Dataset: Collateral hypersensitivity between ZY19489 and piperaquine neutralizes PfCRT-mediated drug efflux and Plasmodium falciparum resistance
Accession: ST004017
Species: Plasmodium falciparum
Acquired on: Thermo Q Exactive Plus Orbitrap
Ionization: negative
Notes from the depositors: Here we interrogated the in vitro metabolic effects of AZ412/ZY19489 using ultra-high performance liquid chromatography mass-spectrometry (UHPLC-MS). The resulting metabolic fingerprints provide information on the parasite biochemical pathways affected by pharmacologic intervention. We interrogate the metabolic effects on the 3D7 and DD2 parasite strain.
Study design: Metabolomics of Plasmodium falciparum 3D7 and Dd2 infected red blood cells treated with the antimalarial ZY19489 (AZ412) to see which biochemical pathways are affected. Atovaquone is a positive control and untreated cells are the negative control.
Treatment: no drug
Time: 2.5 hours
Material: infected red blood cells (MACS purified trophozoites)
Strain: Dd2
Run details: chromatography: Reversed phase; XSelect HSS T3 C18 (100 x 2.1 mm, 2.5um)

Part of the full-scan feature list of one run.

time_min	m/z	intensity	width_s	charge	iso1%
14.30	196.939	5.8e5	66	-	-
14.30	442.018	4.4e5	5	1	9
14.30	275.018	4.0e5	5	1	6
14.30	232.046	2.5e5	5	1	11
14.30	174.973	2.0e5	2	-	-
14.30	174.941	1.7e5	2	-	-
14.30	256.960	1.3e5	60	-	-
14.30	188.093	1.2e5	8	-	-
14.30	111.009	8.3e4	13	-	-
14.31	202.080	1.8e5	6	1	12
14.31	172.062	9.9e4	7	-	-
14.31	450.982	8.4e4	5	-	-
14.31	274.057	7.6e4	5	-	-
14.32	282.953	2.0e5	7	-	-
14.34	381.073	6.8e4	5	-	-
14.35	266.958	2.1e5	5	-	-
14.35	168.991	1.8e5	5	-	-
14.35	217.016	1.3e5	14	-	-
14.35	299.044	7.2e4	4	-	-
14.36	624.853	2.4e5	7	-	-
14.36	177.040	2.4e5	8	-	-
14.36	248.023	2.1e5	5	-	-
14.36	174.973	1.5e5	3	-	-
14.36	202.998	1.1e5	11	-	-
14.36	176.917	1.1e5	6	-	-
14.36	204.994	9.8e4	8	-	-
14.36	196.885	8.8e4	8	-	-
14.36	202.002	7.8e4	11	-	-
14.36	273.924	6.8e4	7	-	-
14.37	174.940	1.4e5	4	-	-
14.37	175.024	1.2e5	6	-	-
14.37	546.856	1.0e5	4	-	-
14.37	392.874	9.3e4	5	-	-
14.38	370.892	3.6e5	5	-	-
14.38	195.927	1.8e5	6	-	-
14.38	470.870	1.2e5	8	-	-
14.38	142.963	1.2e5	7	-	-
14.38	216.909	9.4e4	5	-	-
14.38	183.978	9.2e4	6	-	-
14.38	203.998	6.9e4	10	-	-
14.39	140.967	2.8e5	6	-	-
14.39	294.906	2.3e5	8	-	-
14.39	131.994	1.7e5	7	-	-
14.39	184.974	1.5e5	7	-	-
14.41	284.114	8.9e4	7	-	-
14.41	302.234	7.2e4	11	-	-
14.42	344.030	2.1e5	4	-	-
14.42	174.939	1.4e5	4	-	-
14.42	558.065	9.2e4	5	-	-
14.42	194.997	8.1e4	5	-	-
14.43	199.061	2.0e5	7	-	-
14.43	174.961	1.6e5	5	-	-
14.43	166.966	9.0e4	5	-	-
14.43	228.052	7.6e4	5	-	-
14.44	174.974	1.2e5	11	-	-
14.44	303.084	7.7e4	10	-	-
14.45	174.981	7.2e4	9	-	-
14.46	176.936	4.1e5	6	-	-
14.46	396.037	2.1e5	5	-	-
14.46	352.900	1.5e5	7	-	-
14.46	219.563	1.2e5	5	-	-
14.46	213.113	8.4e4	16	-	-
14.46	616.097	8.4e4	5	-	-
14.46	137.061	7.8e4	11	-	-
14.47	338.989	5.5e5	7	1	7
14.47	440.133	3.6e5	5	1	20
14.47	514.953	1.6e5	7	-	-
14.48	474.034	3.2e5	5	1	10
14.48	205.072	1.6e5	8	-	-
14.48	176.926	1.5e5	6	-	-
14.49	173.046	1.3e5	7	-	-
14.49	208.062	1.3e5	5	-	-
14.50	154.966	3.2e5	5	-	-
14.50	203.056	2.6e5	14	1	9
14.50	158.119	2.2e5	315	-	-
14.50	112.040	1.6e5	7	-	-
14.50	194.967	9.7e4	5	-	-
14.50	256.971	9.3e4	5	-	-
14.50	155.035	8.2e4	7	-	-
14.50	466.052	7.0e4	5	-	-
14.51	173.009	5.1e5	5	-	-
14.51	200.129	2.5e5	15	1	10
14.51	260.150	1.9e5	26	1	16
14.51	153.056	1.7e5	8	-	-
14.51	192.971	1.6e5	5	-	-
14.51	518.903	1.5e5	5	-	-
14.54	156.067	1.1e5	31	-	-
14.55	185.082	2.4e5	16	1	11
14.55	166.023	2.4e5	5	-	-
14.55	246.135	9.0e4	68	-	-
14.55	240.124	8.4e4	17	-	-
14.56	189.077	5.4e5	10	1	10
14.56	268.192	1.5e5	11	-	-
14.56	127.077	9.6e4	19	-	-
14.57	630.275	1.8e5	6	1	26
14.58	168.981	8.6e4	6	-	-
14.58	174.974	8.4e4	4	-	-
14.60	211.098	3.3e5	8	1	12
14.60	224.057	8.7e4	6	-	-
14.60	199.098	7.1e4	8	-	-
14.61	523.990	9.0e4	6	-	-
14.62	452.953	2.0e5	6	-	-
14.62	853.053	9.9e4	4	-	-
14.62	281.122	8.8e4	7	-	-
14.62	777.952	8.2e4	7	-	-
14.63	161.082	5.1e5	8	1	9
14.63	623.969	1.1e5	7	-	-
14.63	427.020	7.4e4	6	-	-
14.63	201.094	7.0e4	8	-	-
14.64	191.093	6.0e5	10	-	-
14.64	152.019	3.0e5	19	-	-
14.64	448.005	1.1e5	6	-	-
14.64	179.015	8.9e4	17	-	-
14.65	153.016	4.1e5	19	-	-
14.65	401.016	3.8e5	5	1	11
14.65	195.027	1.1e5	18	-	-
14.65	185.046	8.9e4	11	-	-
14.65	133.009	7.3e4	19	-	-
14.68	194.030	1.1e5	17	-	-
14.68	259.097	8.5e4	5	-	-
14.69	115.077	2.3e5	6	-	-
14.69	189.094	2.2e5	7	-	-
14.69	303.084	1.5e5	6	1	15
14.69	219.028	1.1e5	12	-	-
14.69	191.090	9.5e4	7	-	-
14.69	251.112	8.8e4	7	-	-
14.69	244.119	7.7e4	7	-	-
14.70	286.239	5.1e5	10	1	16
14.71	175.061	1.1e5	10	-	-
14.72	415.355	3.2e5	13	1	24
14.72	261.096	7.3e4	22	-	-
14.73	169.048	8.1e4	56	-	-
14.75	304.079	3.6e5	6	1	12
14.75	199.061	2.4e5	8	1	10
14.76	287.077	1.3e5	5	-	-
14.77	174.961	7.0e4	18	-	-
14.79	317.099	1.2e5	6	-	-
14.83	272.114	3.8e5	7	1	13
14.83	228.124	3.2e5	7	1	11
14.83	196.976	2.4e5	6	-	-
14.83	158.082	1.8e5	18	-	-
14.83	289.068	1.7e5	5	-	-
14.83	248.024	7.9e4	6	-	-
14.84	410.028	1.8e5	6	1	10
14.85	377.136	1.2e5	6	1	41
14.86	157.051	2.8e5	7	1	8
14.86	219.087	1.8e5	49	-	-
14.86	167.108	8.6e4	7	-	-
14.87	217.003	2.9e5	77	-	-
14.87	182.989	1.4e5	26	-	-
14.87	113.061	7.8e4	9	-	-
14.88	196.062	8.2e4	9	-	-
14.88	200.093	6.9e4	15	-	-
14.89	598.052	9.6e4	6	-	-
14.91	303.084	2.9e5	5	1	12
14.95	355.261	2.8e5	10	1	20
14.95	313.130	1.1e5	7	-	-
14.96	205.072	2.1e5	7	-	-
14.96	226.109	7.5e4	20	-	-
14.97	341.245	6.9e4	66	-	-
14.99	224.057	9.5e4	5	-	-
14.99	300.182	8.8e4	22	-	-
15.00	343.140	5.6e5	5	1	18
15.00	208.134	5.0e5	9	-	-
15.00	333.112	2.3e5	5	1	18
15.00	481.085	6.8e4	6	-	-
15.04	457.603	8.9e4	6	2	37
15.05	217.072	5.5e5	6	1	9
15.05	244.155	1.7e5	20	1	15
15.05	304.177	1.1e5	31	-	-
15.05	302.161	1.1e5	37	1	18
15.05	243.171	9.1e4	33	-	-
15.06	321.005	4.5e5	6	1	13
15.06	270.135	2.1e5	15	-	-
15.06	356.982	1.6e5	6	-	-
15.06	358.979	1.5e5	6	-	-
15.10	226.996	1.7e5	6	-	-
15.10	221.023	1.4e5	32	-	-
15.10	261.042	1.0e5	29	-	-
15.10	219.030	8.9e4	31	-	-
15.11	218.031	2.0e5	30	-	-
15.11	220.027	1.7e5	32	-	-
15.11	197.023	1.6e5	34	-	-
15.11	219.028	1.6e5	30	-	-
15.11	262.038	1.6e5	30	-	-
15.11	217.035	1.3e5	27	-	-
15.11	263.035	1.1e5	25	-	-
15.11	238.038	1.1e5	29	-	-
15.11	133.009	9.1e4	42	-	-
15.11	210.077	9.1e4	7	-	-
15.11	256.156	7.9e4	16	-	-
15.11	203.035	7.3e4	34	-	-
15.12	151.020	1.9e5	36	-	-
15.12	196.026	1.6e5	33	-	-
15.13	184.098	1.3e5	46	-	-
15.14	289.166	3.4e5	26	-	-
15.14	224.057	1.8e5	5	-	-
15.14	462.067	1.7e5	5	1	14
15.14	195.027	1.6e5	33	-	-
15.14	151.023	1.1e5	36	-	-
15.14	239.034	9.2e4	30	-	-
15.14	127.001	9.1e4	53	-	-
15.15	169.087	4.9e5	9	1	11
15.15	194.030	1.7e5	32	-	-
15.15	150.024	1.3e5	43	-	-
15.15	179.015	1.2e5	26	-	-
15.15	178.018	8.0e4	28	-	-
15.15	214.072	7.0e4	9	-	-
15.16	333.111	3.9e5	6	-	-
15.16	163.061	2.5e5	14	-	-
15.16	335.109	1.1e5	6	-	-
15.16	369.590	9.9e4	6	2	34
15.16	131.014	9.8e4	35	-	-
15.16	275.150	9.8e4	39	-	-
15.16	213.077	9.7e4	7	-	-
15.16	481.084	9.0e4	6	-	-
15.16	385.187	8.2e4	5	-	-
15.16	323.131	8.0e4	6	-	-
15.16	495.081	6.9e4	6	-	-
15.18	464.098	8.5e4	5	-	-
15.19	138.020	1.1e5	8	-	-
15.19	202.109	8.7e4	10	-	-
15.19	740.188	6.8e4	6	-	-
15.20	286.239	5.9e5	8	1	18
15.20	129.056	3.6e5	9	1	10
15.20	284.114	2.2e5	6	1	17
15.20	491.127	7.9e4	6	-	-
15.21	457.245	3.0e5	5	-	-
15.22	187.061	2.0e5	7	-	-
15.22	219.087	1.5e5	2	-	-
15.23	265.127	5.9e5	9	1	10
15.23	196.098	7.7e4	37	-	-
15.24	319.213	6.5e5	5	1	16
15.24	358.224	1.7e5	9	-	-
15.24	333.192	1.2e5	9	-	-
15.24	185.099	8.9e4	8	-	-
15.24	293.119	8.7e4	6	-	-
15.24	245.120	8.3e4	11	-	-
15.24	175.061	7.5e4	7	-	-
15.25	273.113	6.7e5	6	1	9
15.25	272.117	4.9e5	6	1	6
15.25	247.117	4.7e5	8	-	-
15.25	202.113	3.7e5	8	1	10
15.25	249.112	2.9e5	7	1	11
15.25	241.106	2.9e5	7	1	12
15.25	264.131	2.9e5	8	1	12
15.25	246.120	2.3e5	8	-	-
15.25	326.202	1.9e5	5	-	-
15.25	139.077	1.6e5	13	-	-
15.25	248.116	1.4e5	8	-	-
15.25	357.049	1.3e5	7	-	-
15.25	271.121	1.2e5	6	-	-
15.25	316.124	1.1e5	6	-	-
15.25	217.125	1.1e5	6	-	-
15.25	317.120	1.1e5	6	-	-
15.25	286.133	9.1e4	6	-	-
15.25	392.266	8.3e4	7	-	-
15.25	207.101	7.5e4	8	-	-
15.26	287.129	9.2e4	7	-	-
15.26	718.306	9.2e4	6	1	34
15.27	315.182	1.5e5	5	-	-
15.27	317.197	7.3e4	6	-	-
15.27	272.151	7.2e4	55	-	-
15.28	167.071	2.4e5	9	1	11
15.28	159.106	2.1e5	4	1	17
15.28	239.090	1.6e5	11	-	-
15.28	113.097	8.0e4	12	-	-
15.29	263.112	2.6e5	9	-	-
15.29	386.255	2.1e5	7	1	21
15.29	384.240	2.1e5	7	1	23
15.29	261.096	3.1e5	7	-	-
15.29	224.129	2.7e5	12	1	16
15.29	219.087	2.6e5	5	-	-
15.29	260.100	1.6e5	6	-	-
15.29	262.115	1.3e5	9	-	-
15.29	401.339	1.2e5	46	1	22
15.29	316.213	1.1e5	13	-	-
15.29	260.106	8.9e4	6	-	-
15.29	443.184	8.4e4	7	2	47
15.30	242.140	2.6e5	25	1	16
15.30	131.071	2.6e5	9	-	-
15.30	214.145	2.0e5	22	-	-
15.30	258.135	2.0e5	22	-	-
15.30	266.134	1.2e5	12	-	-
15.30	180.103	1.0e5	33	-	-
15.30	200.986	9.6e4	7	-	-
15.30	157.084	8.2e4	9	-	-
15.31	264.137	3.7e5	12	-	-
15.31	284.223	1.4e5	12	-	-
15.31	157.091	7.8e4	9	-	-
15.33	238.072	8.9e4	6	-	-
15.34	170.119	3.9e5	53	-	-
15.34	198.114	3.6e5	32	1	14
15.34	345.276	2.3e5	8	1	19
15.34	219.087	2.2e5	11	-	-
15.34	496.027	1.9e5	5	1	14
15.35	226.145	6.0e5	334	-	-
15.35	143.108	4.5e5	10	1	10
15.35	186.077	4.1e5	11	-	-
15.35	342.045	1.6e5	5	-	-
15.35	294.170	1.5e5	13	-	-
15.35	159.106	9.9e4	8	-	-
15.36	302.052	5.9e5	6	1	11
15.36	169.062	1.2e5	8	-	-
15.36	286.130	9.0e4	8	-	-
15.36	242.213	8.4e4	15	-	-
15.36	274.130	8.4e4	12	-	-
15.36	204.124	7.8e4	16	-	-
15.36	300.146	7.0e4	7	-	-
15.37	234.090	8.2e4	25	-	-
15.38	453.213	1.9e5	6	1	27
15.39	455.229	5.1e5	6	1	28
15.39	344.136	1.7e5	6	-	-
15.39	495.081	1.3e5	8	-	-
15.39	626.190	1.2e5	5	-	-
15.40	385.187	4.8e5	6	1	24
15.40	123.625	4.2e5	6	-	-
15.40	481.084	3.4e5	6	1	20
15.40	360.130	2.1e5	6	1	23
15.40	203.093	2.0e5	13	-	-
15.40	603.262	1.9e5	5	1	38
15.40	191.020	1.9e5	5	-	-
15.40	212.093	1.6e5	10	-	-
15.40	439.159	1.6e5	6	1	24
15.40	130.944	1.6e5	12	-	-
15.40	387.166	8.5e4	6	-	-
15.40	179.482	8.1e4	6	-	-
15.40	123.015	8.0e4	6	-	-
15.40	387.130	7.9e4	6	-	-
15.40	302.198	7.7e4	26	-	-
15.40	395.102	7.4e4	5	-	-
15.40	154.051	7.2e4	8	-	-
15.40	341.080	6.8e4	5	-	-
15.41	323.131	2.8e5	7	1	20
15.41	395.111	1.7e5	6	-	-
15.41	401.182	1.0e5	6	-	-
15.41	174.988	8.3e4	5	-	-
15.41	322.135	8.1e4	6	-	-
15.41	214.109	7.7e4	15	-	-
15.42	303.193	1.9e5	12	-	-
15.42	450.083	1.6e5	4	-	-
15.42	191.090	1.2e5	8	-	-
15.42	480.088	1.0e5	6	-	-
15.42	337.147	9.8e4	6	-	-
15.42	363.143	8.9e4	6	-	-
15.42	683.167	8.7e4	5	-	-
15.42	270.986	8.4e4	5	-	-
15.42	305.197	7.6e4	6	-	-
15.42	216.051	7.3e4	6	-	-
15.42	153.092	6.9e4	11	-	-
15.43	357.165	2.3e5	6	1	18
15.43	357.145	1.9e5	7	-	-
15.43	189.094	1.8e5	8	-	-
15.43	197.082	1.4e5	11	-	-
15.43	235.097	1.3e5	5	-	-
15.43	374.255	1.1e5	8	1	27
15.43	227.090	1.1e5	7	-	-
15.43	230.140	9.7e4	11	-	-
15.43	152.072	9.7e4	8	-	-
15.44	251.112	2.6e5	8	-	-
15.44	215.093	2.1e5	6	-	-
15.44	166.087	1.5e5	9	-	-
15.44	258.208	7.8e4	10	-	-
15.44	259.097	7.7e4	7	-	-
15.44	290.198	6.9e4	12	-	-
15.45	226.070	1.5e5	6	-	-
15.45	250.115	1.4e5	8	-	-
15.48	186.114	4.1e5	7	1	9
15.48	152.019	2.8e5	43	-	-
15.48	184.134	9.5e4	11	-	-
15.48	116.072	9.4e4	7	-	-
15.49	153.016	4.0e5	42	-	-
15.49	181.124	1.7e5	5	-	-
15.49	196.026	1.2e5	5	-	-
15.49	219.028	7.4e4	4	-	-
15.50	233.103	4.5e5	8	-	-
15.50	188.093	2.3e5	3	-	-
15.50	304.553	1.8e5	5	2	21
15.50	200.953	1.7e5	4	-	-
15.50	261.135	1.6e5	5	-	-
15.50	220.027	1.0e5	4	-	-
15.50	218.031	9.4e4	4	-	-
15.50	157.051	8.7e4	6	-	-
15.50	492.719	8.0e4	6	2	52
15.52	632.096	1.2e5	6	1	18
15.57	503.960	2.6e5	6	1	9
15.57	657.942	2.4e5	6	-	-
15.57	399.323	1.3e5	9	1	27
15.60	359.125	1.7e5	5	-	-
15.60	457.245	1.6e5	8	1	25
15.60	360.130	9.4e4	10	1	17
15.60	354.923	7.1e4	6	-	-
15.61	579.027	3.9e5	5	1	17
15.61	481.085	2.1e5	8	1	19
15.61	323.131	1.8e5	9	-	-
15.61	443.229	1.2e5	8	1	22
15.61	495.081	1.0e5	9	1	18
15.64	335.109	3.0e5	10	-	-
15.64	385.187	1.2e5	9	1	26
15.64	297.125	8.3e4	8	1	17
